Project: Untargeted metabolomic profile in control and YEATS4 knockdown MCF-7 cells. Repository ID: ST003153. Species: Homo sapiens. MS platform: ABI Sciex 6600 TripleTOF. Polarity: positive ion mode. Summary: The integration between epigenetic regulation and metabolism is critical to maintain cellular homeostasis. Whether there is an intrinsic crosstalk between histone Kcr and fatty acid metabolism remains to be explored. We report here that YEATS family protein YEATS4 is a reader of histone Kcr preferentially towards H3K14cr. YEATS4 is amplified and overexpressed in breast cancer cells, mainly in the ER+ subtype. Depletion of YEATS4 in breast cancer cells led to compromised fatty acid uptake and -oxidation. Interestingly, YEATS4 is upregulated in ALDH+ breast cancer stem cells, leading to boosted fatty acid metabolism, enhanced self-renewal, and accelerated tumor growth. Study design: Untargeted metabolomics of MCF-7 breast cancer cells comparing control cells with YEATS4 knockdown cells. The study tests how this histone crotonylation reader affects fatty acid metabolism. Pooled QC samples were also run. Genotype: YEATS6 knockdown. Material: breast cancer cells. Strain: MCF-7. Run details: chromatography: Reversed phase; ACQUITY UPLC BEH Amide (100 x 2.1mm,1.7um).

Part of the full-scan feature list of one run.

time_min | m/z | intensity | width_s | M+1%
7.71 | 446.100 | 6.3e3 | 3 | 42
7.71 | 876.436 | 3.8e3 | 4 | -
7.71 | 349.087 | 2.5e3 | 9 | -
7.72 | 1075.053 | 5.4e3 | 2 | 92
7.72 | 451.160 | 2.6e3 | 16 | -
7.72 | 532.161 | 2.6e3 | 16 | 47
7.72 | 708.284 | 2.2e3 | 9 | 59
7.72 | 555.174 | 2.1e3 | 10 | -
7.72 | 1083.569 | 1.9e3 | 2 | -
7.72 | 184.524 | 1.5e3 | 10 | -
7.72 | 225.080 | 1.5e3 | 6 | -
7.73 | 429.056 | 6.3e3 | 20 | -
7.73 | 146.986 | 4.7e3 | 19 | -
7.73 | 591.124 | 2.8e3 | 7 | -
7.73 | 537.190 | 2.0e3 | 8 | -
7.73 | 730.266 | 1.8e3 | 6 | -
7.73 | 572.213 | 1.6e3 | 11 | -
7.73 | 847.220 | 1.5e3 | 4 | -
7.74 | 342.029 | 2.7e3 | 7 | -
7.74 | 284.044 | 2.6e3 | 12 | -
7.74 | 843.799 | 1.8e3 | 2 | -
7.74 | 120.107 | 1.8e3 | 4 | -
7.74 | 152.061 | 1.6e3 | 11 | -
7.74 | 507.091 | 1.6e3 | 9 | -
7.74 | 504.304 | 1.4e3 | 11 | -
7.75 | 654.214 | 1.2e4 | 3 | 28
7.75 | 450.038 | 3.8e3 | 15 | -
7.75 | 406.161 | 3.7e3 | 3 | -
7.75 | 187.086 | 3.0e3 | 8 | -
7.75 | 588.097 | 2.2e3 | 11 | -
7.75 | 744.108 | 1.8e3 | 4 | -
7.75 | 518.158 | 1.6e3 | 4 | -
7.76 | 327.607 | 1.0e4 | 4 | -
7.76 | 645.157 | 3.7e3 | 3 | 36
7.76 | 603.112 | 3.1e3 | 4 | -
7.76 | 203.053 | 2.4e3 | 4 | -
7.76 | 1016.152 | 1.8e3 | 4 | -
7.76 | 1015.582 | 1.7e3 | 6 | -
7.76 | 430.058 | 1.6e3 | 19 | -
7.76 | 417.988 | 1.6e3 | 5 | -
